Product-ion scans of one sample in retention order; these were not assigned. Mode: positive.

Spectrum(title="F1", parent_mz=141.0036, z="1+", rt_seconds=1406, masses=[95.0087,123.0035,76.9991,122.9471,79.0127,70.9807,80.9939,86.9529,78.9624,78.9468,86.9402,56.9418,96.9261,108.9777,64.9993,94.9599,92.9908,99.9353,62.9809,98.9837,95.0816,96.0787,97.9682,112.9695,120.9511,80.9426,105.0013,84.9565], heights=[100,13,12,10,9,8,8,7,7,6,6,5,5,5,5,4,4,4,4,4,3,3,3,3,3,3,2,2])

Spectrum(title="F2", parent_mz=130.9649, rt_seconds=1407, masses=[84.9598,130.9661,102.9970,98.9841,71.0465,102.9297,53.9389], heights=[100,42,16,9,5,5,3])

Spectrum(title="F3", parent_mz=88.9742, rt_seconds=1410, masses=[60.9867,84.9598,57.0699,70.9792,74.9909,65.9973,56.9420,86.9510,65.9869,72.9363,61.0246,62.0249], heights=[100,63,40,21,8,7,6,4,4,3,1,1])

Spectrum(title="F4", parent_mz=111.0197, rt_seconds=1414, masses=[93.0126,111.0210,75.0021,92.9488,90.9961,84.9570,83.0083,62.9899], heights=[100,39,9,5,4,2,2,2])

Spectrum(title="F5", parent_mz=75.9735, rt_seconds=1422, masses=[61.9930], heights=[100])

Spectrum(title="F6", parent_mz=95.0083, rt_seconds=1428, masses=[95.0085,76.9977,56.9915,69.9817,92.9921,62.9912,62.9792,74.9998,65.9859], heights=[100,14,11,10,8,6,3,3,1])

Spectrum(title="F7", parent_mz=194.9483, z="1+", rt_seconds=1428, masses=[84.9592,166.9581,138.9619,140.9582,150.9606,132.9638,106.9912,140.9185,132.9522,194.9454,121.0061,122.9699,68.9816,84.0368,158.9676,101.9370,88.9526,56.9632,58.9604,58.0266,149.9075,131.0316,132.9184,116.9724,176.9529,134.9273,98.9868,120.9522], heights=[100,22,15,10,10,8,8,8,7,7,7,6,6,6,6,5,5,4,4,4,4,4,4,3,3,3,3,3])

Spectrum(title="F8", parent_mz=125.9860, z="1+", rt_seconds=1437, masses=[84.9594,76.0055,75.0009,116.9287,100.9692,76.9976,77.0150,109.0250,69.9828,108.0334,93.0114,69.0333,81.0335,59.0083,85.1195,100.9925,69.0529,57.0293], heights=[100,36,34,22,11,10,9,9,8,8,6,5,5,5,1,1,1,1])

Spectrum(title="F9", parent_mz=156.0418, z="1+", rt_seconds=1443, masses=[156.0418,112.0521,66.0189,78.9802,137.9817,111.0429,89.9940,80.9623,120.9522,99.9590,101.9507,85.9617,123.8926,96.0104,138.9465,134.9406,137.9324,95.0063,101.9629,90.0131,80.9830,138.0054,119.9850,66.0503], heights=[100,56,25,22,19,16,16,15,13,12,12,11,11,9,7,7,6,6,4,3,2,2,2,1])

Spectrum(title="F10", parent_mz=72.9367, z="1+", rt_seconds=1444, masses=[55.0546,58.9669,72.9366,56.9634,60.9838,55.0942], heights=[100,90,26,26,9,1])

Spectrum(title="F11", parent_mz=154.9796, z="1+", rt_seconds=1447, masses=[95.0080,124.9649,119.0089,80.9919,136.9304,108.9747,106.9522,78.9649,92.9930,123.0010,104.9996,84.9603,76.9981,88.9984,56.9403,56.9659,64.9982,68.9820,94.9600,90.9024,122.9144,138.9291,118.9165,86.9536,103.9996,99.9466,106.9956,90.9455], heights=[100,38,27,21,17,15,14,13,11,10,7,7,7,7,6,6,5,5,5,4,4,4,4,3,3,3,2,2])

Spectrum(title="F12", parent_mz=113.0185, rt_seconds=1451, masses=[84.9596,95.0085,113.0190,75.0002,94.9359,97.9856,56.9418,68.9819,58.9607,84.9956,62.9873,76.9980,95.0594], heights=[100,68,66,11,10,5,5,5,4,3,2,2,1])

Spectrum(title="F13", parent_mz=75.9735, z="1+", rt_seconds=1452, masses=[75.9443,76.3437,76.4646,75.9824], heights=[100,15,3,2])

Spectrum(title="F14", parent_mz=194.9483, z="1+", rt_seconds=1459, masses=[84.9593,150.9640,88.9785,59.0664,116.9772,140.9568,149.9088,176.9585,57.0348,158.9688,176.9236,132.9616,120.9098,134.9258,166.9555,120.9518,93.0138,148.9470,88.9545,136.0446,139.0239,138.9606,148.9214,126.9523,132.9045,148.9638,85.0032,104.9595], heights=[100,34,12,12,12,11,10,10,8,8,8,8,7,7,7,7,7,6,5,4,3,3,3,2,2,2,2,1])

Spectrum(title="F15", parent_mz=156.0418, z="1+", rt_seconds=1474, masses=[112.0517,108.9773,125.9634,120.9529,78.9862,138.9503,80.9912,109.9732,56.9655,137.9611,58.9602,79.9844,81.9454,95.0063,110.0685,156.0402,119.9488,109.0249,95.0266,79.0300], heights=[100,56,48,45,44,33,30,26,21,20,19,18,15,13,13,12,9,4,2,2])

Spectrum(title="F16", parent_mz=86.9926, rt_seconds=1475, masses=[86.9925,68.9819,59.0057,69.0211,58.9708], heights=[100,84,6,1,1])

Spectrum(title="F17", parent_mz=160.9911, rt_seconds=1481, masses=[114.9869,160.9879,141.0023,116.9753,151.9396,150.9176,125.8924,132.9004,142.9458,129.0247,128.9515,118.9394,111.9425,128.9805,129.0530,142.9888,86.9894,132.9456,115.9932,115.0334,105.1259,115.0446,110.9529], heights=[100,54,19,17,12,8,8,8,6,6,5,5,4,3,3,3,3,2,2,2,1,1,1])

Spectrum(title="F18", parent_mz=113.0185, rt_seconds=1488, masses=[84.9596,95.0083,113.0176,96.9503,58.9692,57.0708,85.0970,94.9766,68.9986,64.9978,85.0067,68.9807], heights=[100,56,48,6,5,3,2,2,2,2,1,1])

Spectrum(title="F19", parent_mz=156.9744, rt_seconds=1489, masses=[156.9751,138.9642,102.9696,100.9956,121.0030,120.9859,90.9754,139.0377,147.9647,139.0149,113.0050,100.9321,121.0445], heights=[100,31,12,9,8,7,6,5,4,4,3,1,1])

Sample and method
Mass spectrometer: 6545 Q-TOF LC/MS
Sample: run type: blank
Project: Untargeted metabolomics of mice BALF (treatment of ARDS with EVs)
